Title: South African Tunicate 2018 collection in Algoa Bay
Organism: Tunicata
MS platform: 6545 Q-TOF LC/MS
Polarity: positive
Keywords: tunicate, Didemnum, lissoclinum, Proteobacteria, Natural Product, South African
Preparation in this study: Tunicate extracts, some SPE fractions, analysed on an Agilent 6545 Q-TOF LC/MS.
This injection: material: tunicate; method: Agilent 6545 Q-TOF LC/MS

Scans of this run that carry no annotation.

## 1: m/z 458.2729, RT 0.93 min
m/z 69.0695 (4), 221.1197 (6), 263.1664 (4), 276.1739 (13), 290.1909 (9), 320.2360 (39), 321.2402 (11), 334.2522 (12), 335.2547 (6), 348.2687 (7), 376.2995 (100), 377.3027 (54), 378.3038 (8), 458.2716 (23)

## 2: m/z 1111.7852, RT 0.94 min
m/z 59.0480 (7), 115.0558 (5), 137.0550 (5), 184.0728 (3), 213.0503 (3), 298.2481 (3), 302.1206 (4), 311.1588 (5), 323.0263 (4), 475.2540 (3), 485.7463 (3), 560.2280 (4), 1078.7655 (3), 1111.7832 (100)

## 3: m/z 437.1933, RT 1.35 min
m/z 83.0474 (3), 99.0789 (3), 135.0798 (4), 159.1146 (4), 161.0945 (3), 168.0725 (3), 175.1091 (3), 179.0698 (4), 209.1315 (4), 273.1615 (3), 285.2231 (5), 345.8764 (3), 369.2354 (3), 437.1930 (100)

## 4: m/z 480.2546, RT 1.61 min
m/z 95.0855 (6), 276.1757 (15), 277.1812 (16), 278.1903 (6), 291.1964 (5), 320.2362 (39), 321.2409 (10), 333.2418 (6), 334.2510 (5), 348.2662 (9), 376.3004 (100), 377.3025 (47), 378.3057 (9), 480.2556 (40)

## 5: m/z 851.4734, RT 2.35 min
m/z 142.9380 (57), 164.9199 (37), 244.8770 (4), 262.8881 (100), 264.8844 (9), 437.2302 (15), 438.2309 (6)

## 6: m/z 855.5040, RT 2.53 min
m/z 142.9380 (96), 144.9370 (5), 164.9202 (100), 166.9160 (5), 262.8879 (16)

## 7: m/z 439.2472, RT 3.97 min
m/z 57.0330 (2), 69.0704 (3), 79.0531 (2), 126.0222 (3), 135.1170 (2), 142.9380 (46), 144.9334 (4), 155.0832 (2), 180.9782 (3), 229.1588 (2), 246.0411 (2), 318.1722 (2), 423.3308 (2), 439.2472 (100)

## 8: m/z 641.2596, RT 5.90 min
m/z 60.0432 (63), 161.1305 (64), 184.0721 (93), 346.1131 (65), 408.2240 (63), 433.1948 (58), 453.2256 (73), 462.2030 (64), 466.1968 (77), 467.2454 (88), 476.2187 (77), 481.2225 (94), 505.2306 (97), 525.2477 (100)

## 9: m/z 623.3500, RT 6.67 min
m/z 60.0426 (25), 71.0842 (21), 73.0645 (23), 99.0451 (23), 104.9646 (25), 111.1155 (31), 182.0265 (22), 229.0473 (19), 237.0064 (28), 261.2204 (26), 302.0659 (20), 332.1186 (25), 341.3066 (20), 623.3494 (100)

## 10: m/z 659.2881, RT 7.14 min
m/z 163.1080 (15), 170.0813 (11), 198.0612 (7), 233.1529 (14), 283.2059 (12), 297.1142 (9), 311.2000 (8), 463.2068 (14), 478.7397 (8), 577.2692 (7), 582.4008 (10), 595.3860 (9), 619.8660 (12), 659.2863 (100)

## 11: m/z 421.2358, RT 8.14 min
m/z 57.0687 (72), 67.0555 (100), 83.0851 (48), 120.9548 (29), 143.0845 (42), 162.1044 (65), 166.0759 (33), 171.0888 (38), 173.0950 (75), 185.0437 (31), 192.0678 (53), 226.0528 (56), 333.2335 (36), 377.1367 (40)

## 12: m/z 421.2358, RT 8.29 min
m/z 55.0183 (8), 57.0713 (13), 67.0521 (42), 121.0996 (100), 142.9367 (12), 143.0820 (86), 149.0228 (57), 154.0784 (18), 184.0338 (27), 196.0858 (68), 244.1224 (49), 267.0633 (47), 287.1462 (11)
